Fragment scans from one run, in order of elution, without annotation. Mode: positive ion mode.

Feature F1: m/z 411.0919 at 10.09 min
129.0912[74]
150.0578[91]
150.9822[80]
155.1111[78]
157.1005[72]
166.9577[66]
211.0167[103]
213.0603[75]
220.9489[77]
225.0633[91]
226.0604[77]
228.0374[97]
239.9257[81]
240.8379[63]
240.9613[63]
256.8855[97]
267.0132[78]
273.2830[70]
284.0106[80]
285.0433[69]
290.8689[69]
313.2104[72]
324.8560[83]
331.0080[66]
331.1382[67]
335.2712[88]
343.4188[72]
347.0162[64]
351.2357[80]
373.7791[72]
389.9810[67]
395.3578[116]
403.3545[91]
406.1660[64]
407.9828[99]
411.0930[999]

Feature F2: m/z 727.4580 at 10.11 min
115.0154[70]
137.1266[53]
164.0068[47]
184.0746[71]
207.9325[57]
253.0386[77]
281.1135[52]
283.8297[55]
308.3026[109]
313.1120[52]
353.0449[63]
367.9756[52]
400.1471[60]
416.3691[60]
428.4869[78]
432.1983[68]
438.7026[48]
448.3227[53]
462.7733[50]
469.7441[48]
554.1215[59]
563.9493[60]
569.1445[45]
585.0799[52]
589.5568[200]
590.5579[84]
590.5690[45]
604.7009[52]
605.7377[47]
615.1183[48]
646.7173[71]
667.6357[47]
671.9881[58]
720.4033[51]
725.3631[77]
727.4572[999]

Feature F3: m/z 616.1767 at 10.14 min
105.0771[46]
121.0687[67]
137.1173[51]
175.1073[47]
177.1104[56]
183.8255[53]
198.8329[50]
218.1156[60]
237.9224[62]
254.9363[52]
292.9781[49]
320.1084[63]
353.2355[49]
385.1988[51]
404.1375[49]
462.9445[46]
467.0811[60]
477.9811[69]
488.1851[48]
498.1395[58]
499.1542[57]
537.9893[49]
539.9875[50]
540.0938[48]
542.1544[74]
552.3542[55]
555.1752[107]
556.1287[74]
556.1385[47]
556.1611[56]
557.1613[615]
558.1642[278]
559.1769[85]
579.8411[51]
614.1878[165]
616.1771[999]

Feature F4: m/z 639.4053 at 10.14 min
115.9617[62]
134.0964[91]
145.1170[80]
151.1190[105]
156.0708[81]
173.0014[91]
197.1296[65]
199.0909[70]
280.8037[84]
283.2574[71]
284.2553[68]
288.1530[71]
291.2285[74]
317.0181[75]
373.3796[90]
389.1533[87]
391.2187[60]
399.0425[68]
413.1831[99]
458.6645[68]
464.2371[64]
467.2057[65]
477.8528[86]
479.2139[64]
491.3481[78]
523.8409[90]
546.1706[74]
557.2941[58]
572.1505[90]
582.9902[61]
583.0334[61]
601.0063[60]
614.1674[60]
622.0104[93]
636.4509[61]
639.4053[999]

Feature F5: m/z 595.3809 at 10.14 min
134.0320[476]
177.0461[687]
184.0762[422]
187.1147[568]
201.1099[531]
208.9715[467]
222.2421[422]
228.1365[476]
235.0245[550]
240.9460[357]
243.1046[449]
254.8760[357]
257.1725[513]
259.1175[614]
264.0397[440]
273.1583[559]
291.0080[568]
310.3569[486]
311.2646[577]
315.1769[394]
321.2582[486]
332.2390[385]
347.1534[568]
375.1949[403]
411.1329[522]
434.9634[540]
439.2233[367]
442.9305[467]
476.0208[449]
494.7115[385]
494.8265[385]
509.2853[999]
534.1829[449]
554.0327[403]
569.4434[385]
585.0896[751]

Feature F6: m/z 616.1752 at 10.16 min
99.0371[42]
103.0029[49]
133.0879[46]
147.0777[53]
150.9334[58]
165.0931[45]
190.8531[43]
201.0341[49]
211.1335[55]
239.1535[42]
247.2177[57]
268.9854[47]
272.9973[55]
283.0467[51]
291.2342[102]
335.2545[42]
337.0974[55]
386.1475[42]
393.9680[47]
413.9876[83]
414.8010[42]
426.1243[44]
498.1544[141]
499.1571[78]
517.1877[42]
539.9784[42]
556.1683[88]
556.4685[50]
557.1649[653]
558.1607[234]
558.7264[55]
559.1719[47]
561.0076[49]
600.5679[46]
614.1773[129]
616.1754[999]

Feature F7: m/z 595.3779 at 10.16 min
127.0531[169]
133.9215[90]
156.9810[161]
163.9839[88]
173.1374[84]
192.9487[88]
243.1232[117]
257.1279[92]
272.9153[99]
306.0331[92]
314.0203[121]
328.9679[90]
331.1891[147]
332.1013[103]
332.1738[106]
339.0126[103]
353.1384[99]
375.2142[110]
382.1733[86]
382.2938[112]
416.8318[134]
427.9153[81]
433.1743[112]
446.8762[139]
454.3578[95]
455.2438[95]
469.2317[97]
497.3015[95]
509.2671[123]
537.1182[139]
547.5341[132]
570.0746[125]
575.3967[84]
592.4364[132]
593.7311[125]
595.3759[999]

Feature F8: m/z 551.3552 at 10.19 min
111.0382[67]
156.0808[90]
156.9961[97]
171.0591[73]
184.0764[70]
199.0939[72]
201.1101[90]
210.9621[88]
216.0918[68]
219.0886[83]
221.1413[92]
246.1050[187]
254.8286[77]
259.1582[80]
287.1384[92]
294.1057[72]
306.8268[88]
315.9221[72]
316.8414[72]
317.7762[98]
357.2072[78]
382.0959[73]
397.7572[82]
401.1860[70]
426.8635[97]
465.2344[147]
465.7849[68]
466.2502[82]
486.0313[77]
508.6881[90]
525.9954[82]
526.9990[108]
527.7340[95]
545.9541[68]
548.4559[87]
551.3528[999]

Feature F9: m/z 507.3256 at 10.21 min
50.0177[80]
98.0289[97]
112.0481[84]
117.0734[112]
122.0397[80]
123.9179[75]
127.0420[87]
138.9156[95]
142.0587[87]
153.1174[70]
154.0066[112]
155.0643[70]
169.0346[63]
171.0634[82]
173.1271[89]
184.0710[111]
215.0878[78]
232.0925[116]
243.1128[106]
259.1194[101]
262.0958[85]
264.0755[66]
307.2343[116]
314.8376[106]
329.1665[102]
345.1233[104]
367.3166[73]
436.1379[65]
443.2615[66]
446.3472[77]
458.1797[92]
469.0900[75]
476.3336[95]
504.3217[84]
504.3753[77]
507.3275[999]

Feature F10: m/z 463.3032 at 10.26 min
127.0419[46]
142.0586[86]
145.0596[56]
188.0746[79]
191.1773[54]
193.8001[72]
199.1007[78]
208.9658[59]
209.8921[60]
213.1504[76]
219.1709[50]
235.0458[88]
237.1656[54]
274.9782[72]
295.9937[45]
303.1951[53]
312.9750[71]
315.1909[60]
325.0246[54]
334.9366[56]
337.1573[63]
337.1945[71]
345.2191[64]
345.2855[61]
346.6795[57]
356.7224[50]
377.1923[76]
378.2198[83]
392.2653[54]
399.0187[52]
420.9859[76]
442.1653[67]
454.7858[87]
461.1926[54]
461.4060[49]
463.2997[999]

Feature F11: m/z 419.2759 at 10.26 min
102.0910[102]
127.0329[80]
131.9322[80]
144.0916[112]
147.0753[121]
164.0552[90]
171.0668[92]
174.0515[133]
179.0141[90]
231.9324[100]
249.0669[98]
250.8583[116]
251.0536[90]
252.1572[106]
274.0329[90]
274.1547[82]
280.9103[100]
293.1483[165]
294.1362[84]
300.8632[116]
316.0279[80]
333.1708[110]
347.1608[106]
350.9974[86]
353.2505[80]
353.7551[86]
362.2024[114]
366.7184[104]
368.3647[88]
375.2180[98]
376.1350[90]
377.1188[108]
397.1942[112]
403.3626[125]
417.2419[108]
419.2739[999]

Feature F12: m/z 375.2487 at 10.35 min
121.1080[92]
127.0395[96]
127.0911[82]
131.9298[65]
136.1761[35]
151.0969[78]
184.0707[68]
187.0602[56]
189.2279[81]
209.1151[57]
230.1404[45]
249.1138[74]
263.8264[42]
266.8345[81]
284.2785[57]
290.9230[53]
295.2074[45]
296.7532[70]
301.1285[60]
308.9924[54]
315.1765[70]
327.9733[70]
335.0564[42]
337.1884[105]
343.6877[72]
353.8296[39]
355.2519[72]
369.8042[88]
372.3507[60]
373.1490[57]
373.2181[65]
373.3333[47]
375.2499[999]

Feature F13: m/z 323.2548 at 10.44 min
73.0514[87]
125.0911[67]
127.9171[90]
137.0055[75]
149.1315[67]
153.0064[57]
156.0434[59]
167.1324[51]
168.1490[68]
171.1343[57]
172.9960[80]
180.0581[118]
184.8699[68]
191.1772[56]
194.8558[65]
199.1749[79]
205.8851[53]
212.2080[57]
218.8794[59]
220.8159[72]
233.9741[69]
246.2169[92]
247.2348[84]
250.1942[69]
254.0355[60]
263.2746[85]
265.2582[127]
278.2079[61]
281.1134[73]
283.1000[53]
283.2524[65]
283.2840[69]
299.1311[112]
319.1806[64]
321.2364[73]
323.2531[999]

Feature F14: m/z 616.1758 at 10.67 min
70.8845[59]
190.9712[74]
223.0697[58]
252.1382[70]
254.1529[55]
309.9473[57]
312.9433[65]
399.9603[54]
430.9388[58]
448.8449[63]
461.9313[60]
484.1264[82]
495.1360[70]
497.1438[77]
498.1448[160]
498.2150[60]
499.1346[80]
516.5233[72]
529.2050[75]
544.1429[56]
549.0318[55]
553.4199[92]
555.1643[91]
556.1589[96]
556.1913[70]
556.4684[75]
557.1632[539]
557.2642[57]
558.1722[299]
558.2696[61]
559.1576[79]
563.1896[63]
584.9742[56]
596.5700[58]
614.1728[67]
616.1788[999]

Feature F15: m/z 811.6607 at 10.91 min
123.0165[83]
124.9968[81]
184.0733[999]
185.0646[89]
186.0828[66]
195.1389[74]
232.1200[108]
261.9828[77]
294.2144[84]
302.7382[115]
315.2613[61]
335.1584[74]
345.8174[64]
370.1484[89]
374.7944[74]
379.7174[121]
392.1312[123]
408.3442[72]
462.2943[96]
464.3482[74]
544.5145[67]
562.8686[71]
623.0417[66]
627.5703[88]
629.5239[71]
629.5887[76]
635.8490[67]
636.8669[81]
645.4389[71]
671.8231[86]
697.5225[64]
714.1050[62]
740.5934[89]
754.2067[64]
807.5991[89]
811.6613[231]

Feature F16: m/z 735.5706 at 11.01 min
111.1156[117]
135.1134[117]
179.1869[80]
183.9251[97]
184.0742[999]
185.0783[177]
235.2468[88]
242.0796[100]
279.1537[100]
281.1234[80]
320.0370[82]
335.2165[99]
401.1416[108]
409.7956[95]
421.0385[97]
425.0495[99]
426.3456[99]
467.1022[110]
513.5590[80]
519.3188[90]
552.5547[88]
558.6789[86]
564.3834[119]
569.9792[111]
587.5344[99]
590.5486[161]
591.5645[148]
592.5759[77]
603.4694[93]
616.1776[113]
694.9783[79]
720.6110[131]
731.5898[77]
732.5720[95]
733.4749[95]
733.5862[95]

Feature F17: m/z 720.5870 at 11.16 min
127.1180[121]
135.0788[61]
136.0601[96]
155.9714[75]
159.0224[96]
165.0930[81]
177.1095[75]
184.0708[999]
186.0855[90]
282.2845[67]
311.2609[76]
316.7843[70]
365.1058[66]
372.9877[67]
419.2539[112]
499.1336[61]
528.9395[102]
535.0099[58]
537.0902[88]
567.9641[69]
570.7103[64]
572.8684[69]
577.4260[61]
577.5440[274]
578.5060[81]
578.5568[118]
579.5488[72]
618.1935[63]
656.7805[67]
658.1924[78]
660.6733[66]
662.9132[63]
686.1554[67]
695.7804[70]
718.3290[70]
720.5924[220]

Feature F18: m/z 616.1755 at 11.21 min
125.0178[46]
259.0537[54]
259.1721[45]
281.1371[56]
298.0769[52]
319.9379[68]
321.1301[63]
322.8316[65]
356.4185[52]
427.7633[51]
431.7400[49]
432.9966[46]
440.9416[50]
443.4874[67]
479.4044[67]
484.1266[65]
495.9860[53]
498.1601[72]
500.2051[59]
502.3548[51]
516.0719[53]
540.0074[70]
540.1574[50]
555.1636[104]
555.1955[57]
556.7548[60]
557.1584[435]
558.1644[106]
559.1508[73]
564.3463[49]
569.3583[53]
577.9139[49]
609.9922[51]
614.1846[124]
614.4731[68]
616.1816[999]

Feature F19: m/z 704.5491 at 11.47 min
125.0023[157]
143.0079[61]
184.0717[999]
185.0760[107]
191.0207[79]
207.0250[62]
234.1964[69]
275.0838[91]
278.2414[80]
299.1933[62]
308.0849[82]
308.2908[198]
340.1373[65]
360.0304[68]
364.1762[75]
383.0095[67]
384.1775[87]
387.7587[62]
390.0167[75]
421.2920[71]
478.3442[67]
518.1558[72]
563.5282[481]
563.6054[85]
564.5336[287]
564.6307[80]
565.5270[107]
566.5635[64]
604.0807[89]
623.0473[68]
643.9900[65]
647.1324[76]
670.4127[64]
686.5311[75]
701.5555[136]
702.5553[158]

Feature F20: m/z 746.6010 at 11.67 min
98.9837[130]
139.0843[156]
169.9273[170]
184.0723[999]
185.0769[269]
186.0829[101]
201.0564[98]
252.2677[125]
266.2635[168]
320.3077[130]
330.0975[108]
342.3001[127]
352.8397[122]
385.9483[98]
413.2478[127]
420.2032[127]
420.2602[122]
429.2570[101]
437.2883[120]
454.2900[120]
455.3287[98]
511.1747[115]
563.5578[110]
565.5273[118]
576.5049[122]
604.1490[118]
605.5583[197]
616.0903[135]
617.2997[132]
624.2883[159]
670.0626[122]
689.0908[122]
705.9854[125]
719.0757[113]
744.5835[108]
746.5947[274]

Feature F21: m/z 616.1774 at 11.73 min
115.9553[116]
123.1202[107]
136.0630[137]
150.0993[101]
178.0022[141]
184.0735[135]
243.1325[128]
247.2337[103]
268.8778[122]
282.2724[200]
285.1374[105]
314.1964[107]
332.0831[114]
349.1674[103]
358.0865[137]
383.1960[122]
422.1817[111]
428.0591[118]
494.2296[122]
498.1560[202]
539.9829[111]
551.0468[101]
555.1855[116]
557.1647[595]
557.2940[149]
558.0275[114]
558.1725[334]
558.9095[124]
559.1711[154]
559.2667[107]
574.2397[109]
574.8401[114]
578.3963[124]
579.0610[124]
614.1772[103]
616.1777[999]

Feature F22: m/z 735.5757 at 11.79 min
95.0852[86]
118.0669[100]
126.1427[89]
160.9610[120]
173.0772[95]
179.0646[111]
184.0738[999]
185.0799[91]
186.0774[89]
304.2516[121]
318.9996[100]
330.0757[118]
336.9951[82]
357.2820[82]
369.2274[80]
378.3163[132]
380.3102[89]
381.3032[116]
385.1597[82]
409.2224[80]
437.1717[96]
450.3411[100]
497.2127[91]
523.3541[80]
554.9641[100]
556.8670[89]
564.9977[89]
589.5551[80]
590.5542[82]
591.1299[86]
591.5504[212]
592.5671[175]
646.3080[103]
732.5739[161]
732.6177[125]
735.5760[410]

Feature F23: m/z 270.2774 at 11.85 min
90.9501[106]
102.0929[128]
125.1310[130]
126.1381[134]
126.1537[53]
132.9454[95]
142.9435[81]
143.0814[110]
144.1319[112]
151.0138[126]
157.1303[89]
158.1515[169]
166.1750[136]
176.9823[87]
202.1399[63]
203.0566[120]
211.1031[114]
212.1384[85]
219.2441[47]
240.1934[73]
250.8831[106]
254.1367[73]
263.2324[106]
266.8993[112]
268.1478[124]
268.2747[97]
270.2789[999]

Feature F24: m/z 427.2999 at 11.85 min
111.0568[76]
112.0499[129]
116.0194[76]
125.1243[94]
131.9320[79]
133.0486[86]
142.9839[68]
145.9922[107]
159.0210[999]
159.0498[116]
160.0179[88]
161.0202[88]
170.9132[94]
184.0720[81]
190.1641[106]
208.9827[116]
237.9942[111]
256.0003[71]
268.1022[91]
268.3008[99]
276.1162[79]
279.0339[81]
293.3453[74]
296.8181[86]
317.7259[76]
318.0378[71]
335.1689[93]
356.1964[91]
372.2085[76]
381.3416[91]
385.1943[71]
385.9203[94]
403.9611[69]
409.3210[84]
416.2979[69]
425.3086[69]

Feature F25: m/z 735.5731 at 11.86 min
166.0290[71]
184.0718[999]
185.0668[103]
186.0690[71]
225.0929[70]
240.9951[71]
246.0764[78]
255.0978[79]
260.8030[83]
282.2776[74]
308.2937[74]
318.2399[85]
345.2370[67]
365.1549[81]
394.3304[67]
405.1766[92]
410.1414[75]
430.1298[67]
451.2607[71]
518.9742[72]
551.0041[75]
559.2237[70]
562.5616[74]
563.5028[138]
586.5370[68]
590.5504[142]
591.5576[150]
592.5804[111]
647.2728[67]
685.1918[68]
685.4104[68]
732.4357[75]
732.5730[140]
733.5271[78]
733.5781[107]
735.5713[167]

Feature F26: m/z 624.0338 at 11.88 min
243.9367[22]
245.9370[27]
247.9313[24]
264.2674[36]
269.9301[27]
274.9307[23]
288.9253[40]
289.9459[25]
290.9238[26]
291.9379[39]
309.9511[36]
311.9485[29]
329.9576[27]
331.9550[82]
333.9488[27]
336.9449[37]
351.9622[38]
373.9600[24]
391.9733[21]
393.9711[41]
411.9787[22]
413.9777[71]
415.9662[34]
416.9640[26]
455.9905[50]
456.9819[28]
457.9878[22]
475.9908[104]
476.9995[26]
477.9902[78]
540.0076[136]
541.0020[29]
558.0190[53]
622.0290[999]
622.1307[38]
624.0353[63]

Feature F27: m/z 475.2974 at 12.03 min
147.1141[145]
152.9967[80]
161.8576[82]
161.9993[94]
171.0174[77]
179.0460[79]
181.0786[80]
199.9305[79]
202.0497[77]
223.0935[80]
237.1809[122]
251.0452[999]
251.0810[84]
253.0513[112]
262.9942[107]
275.0737[94]
292.3048[82]
307.1064[243]
308.1008[82]
310.0243[112]
334.9729[82]
335.1621[114]
362.9707[84]
363.1677[617]
364.1741[166]
365.1834[96]
419.2281[332]
420.2339[250]
422.7292[82]
438.2947[84]
453.7308[100]
457.3243[100]
458.4814[89]
461.3675[86]
472.4019[94]
475.2977[110]

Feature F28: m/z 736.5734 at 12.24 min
98.9836[48]
121.1013[45]
125.0043[53]
139.9834[44]
171.1862[36]
176.8317[58]
184.0725[999]
185.0788[80]
186.0701[91]
251.2265[44]
307.2511[48]
324.7662[39]
341.2962[37]
347.0048[43]
408.9507[42]
427.7256[49]
454.2809[42]
479.3265[44]
496.3393[45]
551.5070[38]
563.5585[51]
582.3322[40]
583.5848[40]
591.5815[111]
592.5684[162]
593.5743[59]
596.2052[36]
674.4425[41]
698.4147[42]
718.2114[51]
732.5771[111]
733.5878[102]
733.6953[40]
734.4601[40]
734.5688[225]
734.6509[73]

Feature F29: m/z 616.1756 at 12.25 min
104.1073[112]
115.0707[105]
133.9789[102]
136.0596[273]
152.0597[97]
153.0457[111]
174.0592[124]
213.0648[97]
283.1133[105]
285.0029[105]
301.0614[105]
306.2345[107]
309.1776[111]
325.2608[104]
331.9488[128]
358.0543[100]
393.9518[99]
450.2944[111]
470.1230[100]
472.1207[100]
475.1967[116]
496.1699[128]
498.1702[123]
539.9796[97]
556.1663[99]
557.1624[538]
558.1643[302]
558.2690[109]
559.1509[99]
559.1915[133]
579.5103[109]
580.1326[169]
608.8234[100]
613.1662[140]
614.0262[116]
616.1747[999]

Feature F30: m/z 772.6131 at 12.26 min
104.1032[101]
133.9720[99]
137.0566[103]
184.0721[999]
185.1159[152]
211.1494[103]
268.2521[97]
271.0168[103]
290.0082[150]
313.0239[114]
319.1201[118]
327.2788[101]
339.2832[160]
359.0348[122]
377.1570[101]
380.0540[116]
431.7187[114]
456.2448[114]
490.3523[120]
499.3511[107]
523.2627[120]
563.2221[112]
563.7648[116]
571.6271[110]
589.6080[112]
622.0098[118]
631.5801[137]
632.5316[103]
649.9360[114]
694.1713[154]
731.4680[97]
731.6078[103]
735.4304[99]
768.5608[107]
769.5145[107]
770.5534[110]

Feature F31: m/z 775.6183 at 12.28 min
124.9888[102]
177.1306[86]
184.0728[999]
185.0761[182]
210.9213[78]
216.1032[113]
225.2183[95]
236.1502[81]
238.1799[102]
265.2814[69]
286.1149[67]
287.0201[70]
333.2940[83]
340.2946[69]
350.0556[77]
359.0387[110]
369.3342[83]
411.2536[122]
432.8141[110]
447.9017[89]
526.2638[92]
569.1016[81]
591.5792[81]
614.5644[89]
616.1638[70]
633.5602[66]
676.1270[88]
713.1968[67]
717.9188[86]
734.1858[89]
734.4713[66]
752.4552[66]
755.2661[81]
770.3697[86]
772.5732[85]
775.6178[199]

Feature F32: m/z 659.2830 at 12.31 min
129.0528[129]
151.9828[116]
170.1942[109]
176.9693[120]
184.0707[231]
237.2236[133]
245.1202[118]
283.2740[116]
338.2661[113]
339.2830[153]
340.2882[194]
341.2964[126]
361.9524[137]
373.7021[120]
379.1518[111]
391.1634[131]
394.1097[126]
420.9978[111]
527.4456[116]
544.1341[111]
554.2429[122]
557.1696[118]
558.1293[113]
559.1616[126]
577.3687[142]
581.2249[142]
582.2149[190]
601.4398[133]
606.1828[111]
616.1765[449]
617.1786[194]
618.1589[131]
638.3143[137]
639.3259[203]
640.3246[157]
659.2814[999]

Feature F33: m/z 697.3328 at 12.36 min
104.1053[109]
165.1773[158]
170.9965[101]
173.0170[99]
184.0690[101]
184.1247[109]
221.0227[93]
243.1634[101]
246.8536[142]
292.2299[111]
309.2844[117]
313.2913[121]
317.1312[105]
353.2241[103]
353.9979[103]
393.0804[109]
395.3024[119]
402.9792[97]
433.7534[125]
455.7228[134]
459.3286[93]
497.2435[125]
501.4590[93]
511.3361[99]
525.1951[115]
543.1608[105]
553.3307[103]
581.2518[208]
599.5207[99]
605.4537[95]
634.5663[97]
637.3151[241]
655.0699[101]
655.4719[101]
659.2853[999]
660.2971[292]

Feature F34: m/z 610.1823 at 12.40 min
115.0388[123]
147.0659[288]
149.0480[123]
150.0374[231]
167.0558[340]
207.0276[140]
221.0816[473]
221.1262[119]
225.0353[189]
229.1253[123]
237.0798[119]
239.0929[477]
240.0919[310]
266.9973[202]
267.0217[184]
268.9926[240]
281.0484[119]
281.1001[125]
282.0510[161]
285.0107[206]
286.0079[346]
299.0589[379]
300.0567[174]
301.0593[225]
344.9825[134]
355.0719[789]
356.0709[426]
356.1667[123]
357.0658[320]
378.9118[117]
400.9888[140]
401.9918[189]
418.9969[216]
437.0261[119]
589.4296[121]
610.1851[999]

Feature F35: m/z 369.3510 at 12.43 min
107.0836[242]
113.9646[164]
117.0689[131]
123.1290[136]
128.9851[160]
133.1001[209]
134.1033[166]
135.1122[345]
139.1063[138]
147.1173[410]
149.1336[293]
161.1321[246]
171.1084[136]
174.9942[141]
175.1505[138]
177.1545[145]
180.9823[157]
184.0726[272]
189.1640[129]
193.1977[148]
195.8088[138]
215.1751[155]
219.2032[152]
243.2161[213]
243.8770[152]
244.2074[134]
245.2211[237]
247.2344[148]
247.2850[127]
248.2456[150]
260.2355[131]
284.2888[148]
285.2650[134]
325.2002[155]
367.3315[174]
369.3493[999]

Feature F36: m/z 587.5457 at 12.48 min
95.0812[81]
141.1264[110]
178.0232[88]
184.0760[92]
187.0220[85]
197.0598[103]
204.0237[94]
233.1962[101]
240.0794[108]
240.2273[99]
244.9457[121]
255.1105[113]
263.2679[106]
275.0470[104]
275.1459[92]
285.0900[110]
305.1361[110]
306.2622[95]
311.2466[86]
313.2348[108]
343.2932[88]
347.1899[85]
353.2836[113]
361.1357[85]
370.3431[92]
375.2675[97]
379.2947[83]
433.3350[81]
443.1559[81]
528.7882[88]
529.3644[85]
536.2655[112]
542.3453[110]
575.7310[121]
586.0364[99]
587.5489[999]

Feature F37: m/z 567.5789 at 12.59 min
86.9122[33]
102.9080[46]
149.0755[29]
171.1992[33]
184.0301[35]
184.0679[32]
198.0682[34]
223.1288[36]
231.2514[39]
243.0547[38]
247.0034[32]
252.8454[39]
281.2856[61]
281.6934[36]
282.2777[51]
283.2762[57]
283.8349[46]
283.9399[58]
284.2929[999]
285.2981[220]
286.3018[53]
289.8490[31]
310.3055[102]
311.2892[30]
311.3110[78]
312.2968[32]
331.2754[58]
340.2540[37]
351.3434[35]
353.2275[34]
367.3043[40]
409.2964[32]
423.3951[30]
536.3299[31]
565.4022[49]
565.5586[68]

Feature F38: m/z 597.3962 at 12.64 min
124.0327[96]
136.0611[887]
147.0727[117]
151.0896[135]
166.0931[105]
168.1773[116]
174.9862[121]
179.0033[103]
203.1672[110]
204.1477[132]
216.0330[116]
219.1742[999]
220.1749[160]
221.1823[108]
242.2775[133]
256.0481[116]
270.9776[96]
285.0566[117]
290.0590[96]
292.9540[105]
299.0656[162]
312.3233[171]
355.0707[164]
356.0731[210]
356.1129[128]
357.0760[217]
403.9693[101]
466.3334[107]
468.1639[128]
471.2917[130]
506.3495[100]
531.7868[100]
559.1769[107]
581.3158[112]
594.6022[101]
595.3600[165]

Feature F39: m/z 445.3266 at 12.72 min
135.1179[47]
156.0903[35]
164.9906[42]
167.0345[29]
173.8781[42]
180.1673[42]
182.9496[34]
194.8777[29]
211.1348[33]
212.1238[32]
213.1440[162]
214.1553[82]
219.1763[38]
221.0934[29]
223.0752[29]
224.0650[38]
225.0445[42]
233.0898[49]
267.0356[30]
286.0035[40]
299.0551[39]
301.0626[46]
303.7971[35]
330.8954[29]
341.0184[31]
341.2924[46]
348.2202[32]
360.0251[30]
393.4347[32]
401.3084[32]
407.2197[30]
429.1036[30]
443.1431[66]
443.2896[48]
443.4161[36]
445.3275[999]

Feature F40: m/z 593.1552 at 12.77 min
123.1111[79]
129.0661[71]
149.0438[153]
171.8134[60]
190.0708[62]
197.0845[82]
201.0898[65]
208.9567[67]
239.0954[123]
240.1027[70]
254.9992[69]
267.9956[102]
281.0495[102]
285.0065[138]
286.0025[102]
296.1060[70]
299.0602[302]
310.3074[101]
310.3406[65]
311.3084[90]
324.2180[79]
355.0710[999]
356.0681[303]
356.2075[61]
357.0710[166]
357.1610[68]
358.0692[104]
415.0337[61]
419.0054[90]
436.3151[92]
489.0454[118]
558.3774[60]
579.1508[66]
590.4839[73]
591.3676[126]
591.5300[64]

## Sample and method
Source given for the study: mixed oral bacterial isolates
Instrument: maXis
Run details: material: biofilm extract; medium: SHI medium with sucrose
Dataset: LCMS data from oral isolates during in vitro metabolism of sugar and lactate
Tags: oral bacteria
